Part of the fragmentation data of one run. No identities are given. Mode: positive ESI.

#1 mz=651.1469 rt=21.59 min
207.115 (13), 221.072 (98), 267.326 (14), 281.111 (16), 295.285 (29), 355.119 (100), 373.350 (12), 405.303 (16), 429.142 (72), 489.120 (51), 563.127 (20), 593.048 (18), 632.751 (16), 633.568 (13)

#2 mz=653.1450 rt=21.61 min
223.114 (63), 231.161 (36), 295.304 (51), 315.219 (35), 327.292 (34), 357.138 (40), 430.124 (40), 491.108 (97), 577.462 (38), 593.412 (100), 595.503 (88), 610.340 (38), 617.651 (35), 635.286 (48)

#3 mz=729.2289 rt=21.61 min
104.869 (15), 132.913 (15), 196.859 (15), 278.186 (16), 287.732 (16), 339.291 (100), 340.295 (36), 390.275 (20), 571.433 (17), 635.721 (14), 657.123 (21), 677.728 (16), 678.679 (15), 713.360 (15)

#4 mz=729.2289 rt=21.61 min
337.388 (4), 339.218 (15), 340.316 (9), 390.242 (100), 391.361 (34), 392.443 (11), 425.295 (3), 441.493 (3), 565.477 (4), 669.249 (4), 671.698 (3), 710.580 (19), 711.449 (34), 712.672 (4)

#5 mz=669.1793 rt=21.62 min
96.904 (65), 113.154 (69), 155.884 (79), 157.026 (69), 218.137 (63), 233.961 (71), 285.305 (88), 299.826 (69), 446.162 (72), 452.742 (65), 569.574 (68), 606.613 (88), 657.130 (100), 659.533 (73)

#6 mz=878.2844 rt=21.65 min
237.019 (16), 311.016 (2), 607.049 (4), 818.576 (4), 828.543 (14), 829.185 (100)

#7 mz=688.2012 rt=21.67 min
149.045 (31), 221.085 (32), 223.081 (34), 341.018 (28), 342.019 (32), 343.016 (100), 344.017 (41), 345.014 (37), 357.069 (58), 361.027 (60), 362.027 (24), 363.025 (27), 431.088 (34), 433.087 (28)

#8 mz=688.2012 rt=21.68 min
342.059 (7), 343.012 (12), 344.093 (5), 345.027 (8), 355.142 (6), 356.100 (8), 357.130 (20), 358.096 (8), 359.049 (13), 429.078 (14), 430.083 (24), 431.075 (100), 432.068 (62), 433.078 (89)

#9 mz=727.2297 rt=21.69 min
283.098 (39), 597.445 (36), 602.602 (75), 603.479 (41), 609.361 (28), 643.526 (46), 658.348 (32), 664.075 (24), 667.951 (21), 683.514 (45), 684.591 (21), 698.513 (47), 709.608 (100), 710.489 (41)

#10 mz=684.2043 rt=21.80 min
149.045 (25), 207.033 (10), 221.085 (46), 225.044 (24), 239.096 (11), 267.000 (9), 281.052 (19), 285.011 (16), 299.063 (11), 341.019 (100), 355.071 (65), 359.030 (64), 400.986 (15), 429.090 (39)

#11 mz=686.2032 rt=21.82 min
149.045 (52), 221.085 (67), 225.044 (33), 341.019 (95), 342.019 (51), 343.017 (100), 355.071 (60), 356.072 (32), 357.069 (68), 359.030 (64), 360.030 (36), 361.027 (68), 429.090 (25), 431.089 (48)

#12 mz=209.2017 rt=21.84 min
83.117 (3), 109.089 (3), 113.150 (5), 135.168 (5), 138.178 (4), 149.064 (80), 152.178 (42), 153.188 (13), 167.133 (43), 168.191 (6), 173.179 (4), 181.174 (8), 191.061 (100), 192.230 (33)

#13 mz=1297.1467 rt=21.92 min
1175.031 (12), 1190.992 (4), 1208.209 (2), 1249.194 (19), 1263.097 (100), 1264.572 (6), 1265.203 (14), 1281.249 (6)

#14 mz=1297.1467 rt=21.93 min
1174.034 (11), 1206.948 (3), 1247.389 (2), 1248.133 (20), 1260.796 (3), 1262.019 (100), 1262.848 (3), 1264.015 (16), 1279.925 (6)

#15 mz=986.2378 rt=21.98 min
810.561 (9), 835.570 (3), 836.724 (7), 843.715 (4), 846.363 (4), 847.226 (8), 861.039 (22), 861.945 (3), 862.659 (3), 863.289 (10), 877.309 (6), 878.446 (18), 879.193 (100), 968.369 (6)

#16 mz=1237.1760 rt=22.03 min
1026.976 (4), 1099.974 (4), 1101.000 (29), 1115.031 (15), 1130.996 (4), 1188.423 (18), 1189.075 (100), 1202.974 (82), 1204.925 (42), 1220.265 (5), 1221.074 (22)

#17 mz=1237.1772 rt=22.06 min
1026.212 (5), 1099.063 (3), 1100.117 (28), 1113.298 (2), 1114.218 (14), 1130.205 (2), 1187.211 (10), 1188.178 (100), 1200.968 (4), 1202.171 (65), 1203.523 (7), 1204.191 (28), 1219.560 (4), 1220.299 (20)

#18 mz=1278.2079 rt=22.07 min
652.102 (36), 833.450 (77), 878.716 (58), 905.480 (43), 1072.627 (50), 1129.697 (44), 1177.770 (65), 1191.387 (58), 1204.839 (65), 1215.956 (57), 1218.479 (48), 1242.922 (58), 1249.019 (84), 1261.182 (100)

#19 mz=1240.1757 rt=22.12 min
631.607 (6), 1102.084 (8), 1103.176 (29), 1116.388 (5), 1117.155 (22), 1133.286 (9), 1190.457 (32), 1191.123 (100), 1204.614 (24), 1205.227 (59), 1206.547 (10), 1207.150 (25), 1222.326 (7), 1223.251 (29)

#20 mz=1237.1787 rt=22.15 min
1101.172 (5), 1102.024 (28), 1114.857 (6), 1116.140 (32), 1131.231 (12), 1132.059 (31), 1189.447 (20), 1190.088 (100), 1203.399 (11), 1204.155 (63), 1205.910 (32), 1221.529 (22), 1222.152 (45), 1223.080 (5)

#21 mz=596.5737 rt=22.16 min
125.917 (80), 163.112 (99), 225.255 (97), 239.002 (81), 250.221 (81), 295.134 (83), 409.095 (92), 465.118 (94), 500.355 (93), 529.963 (100), 569.763 (97), 579.991 (88)

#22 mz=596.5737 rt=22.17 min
466.540 (7), 467.424 (12), 512.001 (6), 522.720 (14), 523.501 (20), 536.200 (7), 537.321 (12), 538.514 (14), 561.325 (8), 577.704 (8), 578.570 (29), 579.538 (100), 587.136 (6), 588.487 (6)

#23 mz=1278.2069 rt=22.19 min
869.295 (42), 917.976 (65), 958.491 (40), 964.106 (57), 1043.521 (76), 1102.229 (46), 1116.339 (52), 1148.963 (64), 1190.049 (100), 1192.788 (53), 1203.868 (32), 1211.534 (66), 1218.555 (87), 1220.247 (31)

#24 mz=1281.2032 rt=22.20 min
810.817 (44), 979.516 (36), 1121.319 (43), 1126.856 (62), 1131.753 (47), 1169.046 (35), 1179.678 (100), 1180.720 (33), 1192.836 (66), 1195.687 (42), 1227.305 (61), 1233.432 (64), 1237.702 (38), 1248.788 (42)

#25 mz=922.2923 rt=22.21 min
149.046 (12), 207.034 (4), 221.086 (4), 223.065 (12), 225.043 (8), 267.000 (19), 281.053 (37), 285.011 (35), 299.063 (23), 341.019 (48), 355.071 (100), 359.030 (30), 415.038 (4), 429.092 (10)

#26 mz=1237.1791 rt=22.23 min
1026.930 (4), 1100.997 (26), 1114.180 (3), 1115.139 (13), 1129.142 (3), 1130.493 (21), 1131.093 (43), 1189.017 (100), 1202.457 (9), 1203.113 (33), 1204.334 (4), 1205.128 (24), 1220.941 (60), 1222.758 (2)

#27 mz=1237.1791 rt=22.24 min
1098.715 (4), 1100.112 (27), 1113.163 (4), 1114.131 (28), 1129.277 (11), 1130.088 (54), 1187.189 (10), 1188.175 (100), 1202.009 (55), 1203.591 (5), 1204.267 (24), 1218.912 (9), 1220.052 (67), 1221.154 (7)

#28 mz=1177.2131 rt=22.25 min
953.122 (5), 967.223 (3), 1040.190 (4), 1041.134 (33), 1053.988 (5), 1055.193 (10), 1071.154 (8), 1129.248 (100), 1143.372 (9), 1144.585 (10), 1145.283 (23), 1160.543 (12), 1161.232 (43)

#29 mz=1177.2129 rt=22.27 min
951.982 (4), 964.966 (5), 966.067 (10), 1039.367 (11), 1040.107 (20), 1053.445 (7), 1054.212 (17), 1070.032 (7), 1128.113 (100), 1142.252 (16), 1143.368 (5), 1144.166 (29), 1159.247 (12), 1160.212 (43)

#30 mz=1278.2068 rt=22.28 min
351.352 (17), 934.008 (17), 1068.909 (17), 1111.944 (36), 1126.561 (25), 1147.683 (31), 1168.210 (28), 1174.724 (23), 1178.771 (20), 1192.136 (100), 1219.966 (40), 1225.925 (23), 1236.935 (33), 1261.948 (22)

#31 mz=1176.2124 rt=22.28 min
951.164 (8), 965.178 (20), 1039.079 (62), 1053.162 (25), 1069.124 (7), 1088.023 (8), 1126.464 (18), 1127.265 (100), 1140.685 (17), 1141.322 (77), 1142.240 (8), 1143.158 (48), 1159.068 (56), 1159.987 (7)

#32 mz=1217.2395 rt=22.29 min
423.510 (47), 788.703 (45), 845.750 (54), 1098.987 (44), 1112.858 (79), 1132.853 (38), 1139.170 (44), 1174.862 (42), 1176.283 (77), 1189.335 (100), 1196.100 (36), 1199.661 (36), 1201.522 (50), 1204.988 (77)

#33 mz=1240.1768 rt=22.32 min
1028.999 (6), 1102.029 (6), 1103.059 (31), 1116.865 (40), 1131.698 (5), 1133.115 (19), 1190.192 (18), 1191.069 (100), 1204.237 (5), 1205.126 (39), 1207.116 (27), 1221.640 (6), 1222.981 (96), 1223.773 (7)

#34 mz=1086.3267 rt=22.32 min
281.125 (23), 341.064 (19), 546.940 (16), 668.751 (53), 860.304 (21), 896.884 (17), 999.268 (17), 1002.065 (19), 1029.901 (17), 1036.558 (21), 1038.227 (100), 1053.724 (29), 1054.401 (28), 1070.115 (98)

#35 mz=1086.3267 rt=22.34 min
281.093 (4), 341.250 (4), 856.901 (5), 863.931 (5), 998.077 (10), 1019.158 (5), 1037.160 (11), 1043.870 (6), 1047.912 (7), 1053.067 (71), 1068.168 (19), 1069.146 (100), 1071.042 (7), 1076.970 (5)

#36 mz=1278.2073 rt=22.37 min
793.750 (54), 995.431 (40), 1058.726 (50), 1075.305 (41), 1111.305 (67), 1130.036 (41), 1160.865 (59), 1161.754 (38), 1167.384 (55), 1191.109 (100), 1192.120 (63), 1194.504 (65), 1197.345 (42), 1221.341 (95)

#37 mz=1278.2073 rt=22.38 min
961.613 (38), 1013.997 (40), 1030.635 (58), 1091.168 (40), 1102.378 (63), 1114.326 (41), 1126.217 (38), 1188.731 (72), 1190.099 (100), 1193.743 (46), 1202.965 (51), 1218.025 (68), 1260.014 (66), 1260.979 (39)

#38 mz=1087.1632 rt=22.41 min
968.083 (6), 1055.554 (14), 1056.223 (58), 1071.949 (100)

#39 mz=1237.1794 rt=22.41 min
1026.986 (4), 1100.263 (6), 1101.019 (28), 1114.085 (3), 1115.012 (23), 1117.006 (4), 1131.046 (7), 1188.981 (100), 1203.029 (33), 1204.446 (14), 1205.088 (67), 1219.655 (3), 1220.967 (73)

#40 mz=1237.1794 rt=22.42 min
1011.967 (2), 1026.014 (4), 1099.175 (5), 1100.125 (34), 1113.062 (4), 1114.115 (28), 1116.046 (4), 1130.190 (7), 1188.048 (100), 1202.111 (25), 1204.007 (94), 1204.714 (5), 1220.041 (97), 1220.808 (5)

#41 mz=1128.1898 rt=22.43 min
836.853 (100), 877.722 (94), 932.359 (53), 966.980 (81), 1041.125 (97), 1051.998 (52), 1061.607 (47), 1071.045 (46), 1076.452 (76), 1078.008 (53), 1078.850 (54), 1089.924 (48), 1102.917 (65), 1110.795 (87)

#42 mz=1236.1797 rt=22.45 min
591.295 (3), 1025.270 (4), 1099.092 (34), 1112.493 (4), 1113.309 (14), 1129.227 (4), 1186.367 (6), 1187.150 (100), 1201.047 (27), 1202.610 (14), 1203.218 (90), 1217.724 (4), 1219.189 (71), 1220.290 (4)

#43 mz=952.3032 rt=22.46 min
237.082 (13), 311.124 (2), 607.217 (3), 681.242 (5), 902.430 (12), 903.295 (100)

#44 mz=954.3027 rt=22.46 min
163.061 (5), 207.070 (3), 223.065 (5), 237.080 (100), 238.081 (26), 239.077 (19), 311.099 (5), 312.100 (2)

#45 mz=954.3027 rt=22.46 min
237.059 (10), 238.028 (3), 683.175 (3), 903.647 (5), 904.513 (29), 905.240 (100)

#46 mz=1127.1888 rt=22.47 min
429.104 (11), 767.693 (12), 877.122 (14), 940.131 (11), 966.252 (19), 1039.127 (23), 1040.235 (100), 1070.888 (12), 1073.965 (13), 1075.088 (11), 1084.478 (13), 1097.432 (22), 1110.133 (20), 1111.017 (21)

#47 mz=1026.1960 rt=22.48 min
147.066 (21), 149.045 (62), 221.085 (50), 225.044 (17), 281.052 (22), 400.986 (27), 460.953 (34), 534.972 (36), 594.940 (51), 608.992 (17), 654.906 (31), 668.958 (17), 728.925 (100), 742.978 (26)

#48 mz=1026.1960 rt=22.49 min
905.033 (15), 993.034 (100), 993.861 (2), 1008.185 (3), 1009.095 (20)

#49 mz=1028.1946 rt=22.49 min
147.066 (32), 149.045 (85), 221.085 (59), 400.986 (26), 460.953 (23), 534.972 (29), 536.971 (23), 595.940 (24), 596.938 (39), 656.904 (28), 728.925 (26), 729.926 (44), 730.923 (100), 744.976 (24)

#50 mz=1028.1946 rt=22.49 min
906.145 (4), 907.098 (13), 994.179 (21), 995.147 (100), 1010.234 (8), 1011.182 (22)

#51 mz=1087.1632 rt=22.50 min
800.341 (2), 809.042 (2), 821.875 (3), 832.827 (2), 892.037 (3), 967.083 (4), 1055.105 (100), 1055.931 (3), 1065.947 (2), 1071.091 (87), 1071.848 (8), 1072.689 (2)

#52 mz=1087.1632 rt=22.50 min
712.434 (2), 806.784 (3), 924.851 (5), 966.110 (4), 1002.606 (2), 1036.250 (5), 1052.231 (4), 1054.007 (66), 1054.851 (4), 1068.570 (3), 1069.925 (100), 1070.606 (10), 1081.439 (12)

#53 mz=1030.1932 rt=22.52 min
908.083 (4), 909.067 (11), 995.479 (3), 996.277 (22), 997.133 (100), 1012.228 (9), 1013.140 (28)

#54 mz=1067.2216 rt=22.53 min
497.352 (11), 705.606 (34), 720.583 (36), 760.600 (65), 810.970 (17), 879.900 (17), 906.252 (64), 980.526 (43), 986.807 (49), 1050.055 (100)

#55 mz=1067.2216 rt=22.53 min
759.549 (60), 783.371 (29), 786.511 (30), 877.619 (28), 952.023 (24), 979.097 (58), 1007.802 (42), 1009.013 (24), 1023.396 (23), 1031.250 (52), 1032.012 (33), 1034.285 (46), 1048.612 (52), 1049.749 (100)

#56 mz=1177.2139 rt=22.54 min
892.302 (2), 967.093 (7), 1040.232 (6), 1041.244 (32), 1055.308 (10), 1071.185 (4), 1128.353 (12), 1129.203 (62), 1142.329 (10), 1143.264 (100), 1144.559 (6), 1145.290 (16), 1161.086 (69), 1161.788 (3)

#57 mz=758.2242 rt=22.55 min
147.067 (18), 149.046 (57), 221.086 (49), 225.044 (25), 281.053 (100), 282.053 (14), 299.063 (59), 341.020 (67), 342.020 (12), 344.978 (13), 355.072 (42), 359.031 (43), 415.039 (51), 429.091 (16)

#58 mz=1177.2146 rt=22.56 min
952.142 (7), 965.160 (3), 966.133 (9), 1039.354 (10), 1040.111 (50), 1054.227 (14), 1070.144 (4), 1128.085 (83), 1141.351 (19), 1142.197 (100), 1143.549 (10), 1144.190 (19), 1159.096 (12), 1160.255 (72)

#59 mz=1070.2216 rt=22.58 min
763.455 (71), 799.716 (60), 813.593 (61), 900.967 (46), 925.601 (43), 933.990 (59), 954.927 (60), 969.704 (40), 998.355 (36), 1007.231 (82), 1010.463 (99), 1011.575 (61), 1052.034 (57), 1054.136 (100)

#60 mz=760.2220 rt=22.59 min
149.045 (80), 221.085 (59), 281.052 (100), 282.053 (43), 283.050 (35), 299.063 (62), 341.019 (60), 342.019 (36), 343.017 (34), 355.071 (36), 359.030 (38), 415.038 (35), 416.039 (29), 417.036 (36)

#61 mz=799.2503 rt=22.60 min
183.993 (100), 455.439 (9), 467.154 (7), 485.532 (7), 537.423 (13), 547.501 (29), 613.231 (11), 711.278 (12), 714.220 (12), 739.747 (44), 741.355 (7), 769.482 (10), 780.692 (10), 781.670 (34)

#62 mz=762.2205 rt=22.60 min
281.075 (67), 282.087 (59), 283.057 (81), 284.059 (27), 429.127 (18), 430.139 (29), 431.141 (53), 432.127 (39), 433.107 (21), 503.153 (17), 504.176 (44), 505.165 (100), 506.147 (93), 507.124 (65)

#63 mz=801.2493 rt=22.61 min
184.161 (45), 223.260 (31), 369.282 (55), 429.110 (29), 503.181 (25), 518.460 (45), 601.372 (49), 683.286 (80), 686.871 (70), 763.428 (26), 772.789 (30), 782.637 (77), 783.877 (39), 784.948 (100)

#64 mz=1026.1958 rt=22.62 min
147.066 (21), 149.045 (64), 221.085 (50), 225.044 (18), 281.052 (20), 400.986 (25), 460.953 (34), 534.972 (33), 594.939 (55), 608.992 (15), 654.907 (33), 668.957 (15), 728.925 (100), 742.977 (24)

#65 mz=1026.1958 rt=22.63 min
905.120 (15), 993.153 (100), 1008.523 (5), 1009.227 (23)

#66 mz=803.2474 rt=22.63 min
184.057 (3), 414.277 (6), 507.399 (3), 643.861 (3), 661.646 (7), 662.537 (14), 679.647 (6), 680.706 (4), 714.850 (4), 742.676 (3), 743.441 (3), 759.567 (100), 760.615 (57), 785.503 (3)

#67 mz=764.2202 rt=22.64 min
281.054 (29), 282.088 (30), 283.071 (76), 284.035 (43), 285.034 (37), 431.102 (29), 432.094 (32), 433.090 (47), 434.065 (20), 505.151 (35), 506.142 (51), 507.127 (100), 508.111 (50), 509.086 (48)

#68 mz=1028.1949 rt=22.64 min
147.066 (34), 149.046 (98), 221.085 (58), 225.044 (19), 281.052 (29), 400.986 (21), 536.972 (24), 595.943 (19), 596.940 (46), 656.905 (34), 728.926 (26), 729.932 (34), 730.925 (100), 744.977 (20)

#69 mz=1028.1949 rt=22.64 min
906.188 (3), 907.134 (16), 921.160 (3), 994.560 (25), 995.234 (100), 996.038 (2), 1009.788 (2), 1011.118 (39)

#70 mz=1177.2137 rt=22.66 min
954.131 (4), 967.236 (3), 968.125 (12), 1040.026 (3), 1041.215 (13), 1042.100 (52), 1056.162 (14), 1072.172 (10), 1128.511 (3), 1130.102 (71), 1143.588 (30), 1144.320 (100), 1146.030 (28), 1162.152 (29)

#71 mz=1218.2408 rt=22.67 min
510.974 (9), 593.406 (100), 624.439 (8), 760.462 (13), 832.619 (7), 913.861 (20), 929.149 (8), 967.175 (7), 1093.898 (10), 1112.891 (22), 1129.312 (6), 1173.829 (18), 1175.250 (7), 1203.456 (6)

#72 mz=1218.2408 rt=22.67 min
323.401 (59), 573.347 (56), 582.098 (30), 770.781 (39), 831.585 (100), 1059.754 (34), 1097.796 (92), 1114.946 (52), 1117.887 (25), 1130.177 (85), 1144.676 (29), 1149.327 (58), 1153.719 (39), 1207.571 (65)

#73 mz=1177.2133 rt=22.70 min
952.318 (4), 953.435 (3), 967.157 (3), 1039.038 (3), 1041.225 (33), 1054.351 (3), 1055.363 (15), 1070.216 (3), 1071.213 (11), 1129.031 (41), 1143.189 (100), 1145.157 (13), 1160.193 (3), 1161.210 (16)

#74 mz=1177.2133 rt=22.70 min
952.125 (4), 966.196 (10), 1039.229 (8), 1040.239 (54), 1052.883 (3), 1054.150 (15), 1069.418 (4), 1070.284 (11), 1127.403 (10), 1128.215 (50), 1141.653 (24), 1142.265 (100), 1144.206 (19), 1160.198 (25)

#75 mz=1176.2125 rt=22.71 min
951.135 (8), 965.068 (9), 1039.050 (36), 1053.091 (16), 1069.241 (10), 1127.145 (59), 1140.115 (8), 1141.211 (100), 1142.502 (4), 1143.183 (15), 1159.221 (25), 1160.105 (3)

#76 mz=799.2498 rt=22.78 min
100.120 (3), 184.074 (100), 206.141 (4), 260.277 (5), 333.403 (4), 336.890 (3), 411.779 (4), 500.780 (4)

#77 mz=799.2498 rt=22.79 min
184.036 (100), 355.002 (2), 547.311 (5), 641.167 (3), 658.688 (9), 697.303 (3), 718.026 (3), 739.651 (7), 740.834 (5), 753.077 (4), 765.717 (3), 781.124 (4), 781.789 (22), 782.705 (2)

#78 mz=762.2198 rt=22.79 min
281.051 (46), 282.035 (46), 283.031 (71), 284.013 (28), 284.944 (17), 357.195 (17), 431.159 (52), 432.094 (28), 433.065 (30), 504.077 (24), 505.083 (100), 506.077 (69), 507.053 (84), 744.948 (20)

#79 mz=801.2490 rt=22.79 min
184.108 (100), 185.177 (14), 186.142 (7), 481.426 (5), 534.422 (5), 548.540 (6), 653.395 (5), 658.080 (4), 661.477 (7), 742.611 (9), 774.956 (6), 780.806 (6), 782.658 (7), 783.657 (16)

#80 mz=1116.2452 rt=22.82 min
612.681 (14), 757.287 (9), 906.197 (15), 980.188 (29), 993.318 (20), 994.272 (45), 1009.511 (32), 1029.209 (35), 1056.732 (12), 1068.174 (100), 1076.095 (13), 1082.187 (26), 1100.139 (73), 1101.601 (9)

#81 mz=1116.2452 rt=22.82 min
891.190 (24), 904.949 (16), 978.405 (7), 979.144 (28), 992.471 (13), 993.260 (100), 1009.255 (9), 1028.050 (17), 1067.176 (65), 1075.975 (6), 1081.271 (34), 1082.503 (17), 1083.242 (16), 1099.244 (95)

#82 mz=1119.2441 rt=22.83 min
894.021 (14), 908.275 (36), 982.128 (50), 994.142 (23), 995.195 (18), 996.259 (100), 1012.194 (20), 1059.642 (13), 1070.240 (81), 1075.826 (17), 1084.190 (36), 1085.891 (46), 1101.276 (39), 1102.194 (90)

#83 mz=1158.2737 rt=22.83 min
810.786 (36), 835.982 (52), 952.076 (59), 1019.773 (47), 1071.211 (100), 1093.266 (59), 1098.918 (99), 1101.535 (80), 1117.699 (36), 1118.745 (77), 1122.874 (38), 1124.863 (48), 1141.336 (43), 1142.341 (80)

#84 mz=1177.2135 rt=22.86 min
955.349 (6), 1041.154 (5), 1044.631 (4), 1055.134 (8), 1070.403 (5), 1071.292 (7), 1080.015 (5), 1129.293 (27), 1143.251 (33), 1144.165 (8), 1145.193 (22), 1145.903 (5), 1160.172 (9), 1161.293 (100)

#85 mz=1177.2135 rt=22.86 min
877.957 (4), 1040.210 (13), 1054.121 (11), 1070.260 (13), 1089.100 (5), 1118.910 (4), 1127.417 (10), 1128.273 (20), 1141.190 (9), 1142.292 (24), 1144.487 (11), 1160.005 (100), 1160.694 (5), 1168.610 (4)

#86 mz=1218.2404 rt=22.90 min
555.155 (10), 573.258 (100), 574.366 (39), 593.322 (12), 737.347 (31), 1036.515 (16), 1043.242 (18), 1053.953 (12), 1113.383 (20), 1135.193 (22), 1137.539 (28), 1157.297 (18), 1177.381 (16), 1192.453 (25)

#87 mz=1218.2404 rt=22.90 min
549.578 (13), 573.330 (75), 574.177 (100), 575.079 (40), 798.598 (27), 915.434 (18), 1039.960 (29), 1046.792 (40), 1057.004 (79), 1067.185 (13), 1114.642 (15), 1164.862 (37), 1176.897 (20), 1180.893 (67)

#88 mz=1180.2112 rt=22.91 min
353.296 (9), 409.001 (9), 847.393 (22), 1041.928 (16), 1043.167 (10), 1057.327 (8), 1073.199 (98), 1119.895 (39), 1129.843 (12), 1131.240 (100), 1144.726 (5), 1145.400 (7), 1147.207 (6), 1163.001 (98)

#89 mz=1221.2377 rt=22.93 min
594.504 (45), 595.265 (42), 953.874 (52), 1013.031 (60), 1017.871 (49), 1031.748 (45), 1046.781 (44), 1071.719 (41), 1126.001 (98), 1135.815 (98), 1147.369 (60), 1149.062 (59), 1179.746 (100), 1203.355 (73)

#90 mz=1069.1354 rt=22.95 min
783.372 (2), 907.225 (3), 956.565 (9), 981.053 (10), 1009.685 (4), 1011.664 (7), 1012.636 (100), 1013.573 (5), 1039.543 (2), 1051.201 (4), 1051.866 (2), 1053.149 (11), 1059.889 (2)

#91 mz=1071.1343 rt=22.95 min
820.018 (8), 826.579 (10), 891.595 (21), 957.690 (10), 958.693 (17), 967.218 (49), 982.927 (37), 1013.521 (20), 1014.714 (100), 1015.792 (10), 1019.731 (9), 1053.681 (21), 1055.078 (61), 1068.653 (8)

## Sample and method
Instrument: LTQ Velos ETD
Preparation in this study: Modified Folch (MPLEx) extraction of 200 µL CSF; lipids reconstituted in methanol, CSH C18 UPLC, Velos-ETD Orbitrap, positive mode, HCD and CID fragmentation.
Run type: pooled QC
Method: lipidomics LC-MS/MS positive mode
Data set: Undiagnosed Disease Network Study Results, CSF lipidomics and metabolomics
